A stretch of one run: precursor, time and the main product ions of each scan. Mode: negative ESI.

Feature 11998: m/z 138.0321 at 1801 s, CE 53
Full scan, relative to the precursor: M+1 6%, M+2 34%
mz,intensity
61.590,912
91.212,949
110.835,889
123.910,999
123.972,927

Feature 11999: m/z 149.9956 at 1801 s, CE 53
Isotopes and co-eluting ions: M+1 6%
mz,intensity
63.820,738
85.015,824
92.117,922
109.978,999
147.216,995

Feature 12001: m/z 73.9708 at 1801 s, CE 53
mz,intensity
54.570,887
65.628,999
65.969,855

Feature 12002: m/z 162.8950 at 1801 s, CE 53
mz,intensity
56.990,813
71.236,765
72.274,777
78.199,821
83.039,896
91.974,999
92.434,898
96.777,814
102.619,766
110.362,755
119.272,744

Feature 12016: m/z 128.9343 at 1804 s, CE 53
mz,intensity
58.678,938
61.942,952
66.071,816
74.286,965
79.793,999
82.157,965

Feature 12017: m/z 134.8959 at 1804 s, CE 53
mz,intensity
95.035,324
99.927,478
110.870,339
134.896,999

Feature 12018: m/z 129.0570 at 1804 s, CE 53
mz,intensity
69.624,994
71.338,999
80.615,903
84.080,910

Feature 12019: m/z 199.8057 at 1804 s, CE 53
mz,intensity
60.016,743
164.836,999
180.000,812

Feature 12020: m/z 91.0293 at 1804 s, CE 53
mz,intensity
54.572,720
63.003,848
70.732,839
77.717,872
80.510,883
80.962,856
91.029,999

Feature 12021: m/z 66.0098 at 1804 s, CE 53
mz,intensity
52.122,47
54.026,47
62.169,60
66.010,999

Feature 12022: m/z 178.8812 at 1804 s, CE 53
mz,intensity
56.561,944
59.408,902
68.306,779
69.308,834
77.404,794
85.690,816
91.990,999
145.698,925

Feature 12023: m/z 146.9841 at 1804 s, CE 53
mz,intensity
61.988,999

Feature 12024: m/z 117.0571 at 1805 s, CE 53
mz,intensity
50.573,198
53.579,216
98.270,225
99.927,999
101.307,213
105.430,207

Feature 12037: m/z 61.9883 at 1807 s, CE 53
mz,intensity
61.988,999

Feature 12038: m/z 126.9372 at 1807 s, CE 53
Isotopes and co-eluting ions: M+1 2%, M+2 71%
mz,intensity
56.939,763
57.491,858
57.563,846
82.946,908
98.096,932
100.506,970
108.257,999

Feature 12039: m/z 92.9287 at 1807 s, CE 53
mz,intensity
65.014,999
71.759,507
75.855,516
78.544,501
86.764,583
92.929,697

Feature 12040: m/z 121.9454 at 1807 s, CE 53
mz,intensity
61.988,999
75.295,134
78.153,133
80.072,152
100.309,183

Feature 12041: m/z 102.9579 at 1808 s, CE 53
mz,intensity
64.491,880
70.229,999

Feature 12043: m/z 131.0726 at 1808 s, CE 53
mz,intensity
61.696,999

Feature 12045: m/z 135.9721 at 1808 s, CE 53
mz,intensity
64.038,516
91.973,999
116.886,491
135.971,680

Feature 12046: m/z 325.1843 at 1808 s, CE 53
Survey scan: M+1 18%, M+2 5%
mz,intensity
91.973,752
150.175,509
183.013,996
325.185,999

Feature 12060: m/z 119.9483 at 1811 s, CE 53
mz,intensity
53.299,48
61.988,999
64.386,43
71.445,45

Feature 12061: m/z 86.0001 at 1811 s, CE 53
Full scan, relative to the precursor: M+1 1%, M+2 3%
mz,intensity
53.890,447
55.449,477
63.474,489
86.000,999

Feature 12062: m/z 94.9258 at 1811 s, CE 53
mz,intensity
52.722,600
55.397,598
56.396,621
78.504,663
87.176,652
94.926,999

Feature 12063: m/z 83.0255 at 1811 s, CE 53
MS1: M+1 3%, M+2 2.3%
mz,intensity
56.331,237
62.772,262
69.081,268
79.613,303
83.026,999

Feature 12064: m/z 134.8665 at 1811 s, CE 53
mz,intensity
50.180,403
51.587,395
67.853,405
90.986,456
99.926,999

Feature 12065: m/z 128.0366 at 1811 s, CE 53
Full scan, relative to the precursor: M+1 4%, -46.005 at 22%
mz,intensity
52.646,491
53.628,548
58.161,521
64.963,557
84.704,529
88.401,708
100.027,571
106.512,591
128.037,999

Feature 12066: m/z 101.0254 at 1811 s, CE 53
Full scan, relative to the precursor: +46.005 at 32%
mz,intensity
51.308,899
62.047,819
76.719,999
84.126,896

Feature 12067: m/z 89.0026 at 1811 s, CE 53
mz,intensity
71.014,999
87.009,803

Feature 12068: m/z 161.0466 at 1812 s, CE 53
mz,intensity
50.958,999

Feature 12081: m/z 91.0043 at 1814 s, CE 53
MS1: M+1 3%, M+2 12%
mz,intensity
51.731,849
69.727,897
70.172,999
72.170,902
73.486,883
73.734,951

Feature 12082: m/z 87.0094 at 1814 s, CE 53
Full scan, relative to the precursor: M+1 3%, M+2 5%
mz,intensity
63.850,883
74.017,905
87.009,999

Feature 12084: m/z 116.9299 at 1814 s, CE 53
mz,intensity
56.072,132
56.525,152
56.825,178
62.613,170
65.507,160
67.643,147
99.927,999
112.577,176
116.930,893

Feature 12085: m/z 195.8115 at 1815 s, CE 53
mz,intensity
85.417,411
117.456,373
138.333,415
155.240,441
160.843,999

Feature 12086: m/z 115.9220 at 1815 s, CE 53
mz,intensity
51.955,851
55.591,918
91.450,999

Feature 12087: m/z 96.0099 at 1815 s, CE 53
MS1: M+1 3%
mz,intensity
51.688,536
62.452,584
63.995,614
68.014,999

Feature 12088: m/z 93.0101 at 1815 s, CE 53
mz,intensity
65.014,999
65.020,724
70.898,748
93.010,973

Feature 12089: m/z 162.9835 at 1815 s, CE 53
mz,intensity
51.395,704
53.185,731
68.650,735
91.973,854
107.984,799
114.328,900
126.215,999

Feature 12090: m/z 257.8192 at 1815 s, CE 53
mz,intensity
52.032,739
63.908,738
91.974,999
253.090,877

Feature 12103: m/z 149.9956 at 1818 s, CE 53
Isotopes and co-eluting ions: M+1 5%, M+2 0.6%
mz,intensity
51.198,652
51.365,526
53.990,526
71.662,610
116.591,623
132.545,999
149.995,799

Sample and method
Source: Rattus norvegicus
MS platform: Thermo Q Exactive Orbitrap
Material: serum
Health: control (group housed)
Time: 3 weeks treatment
Treatment: vehicle (saline)
Sample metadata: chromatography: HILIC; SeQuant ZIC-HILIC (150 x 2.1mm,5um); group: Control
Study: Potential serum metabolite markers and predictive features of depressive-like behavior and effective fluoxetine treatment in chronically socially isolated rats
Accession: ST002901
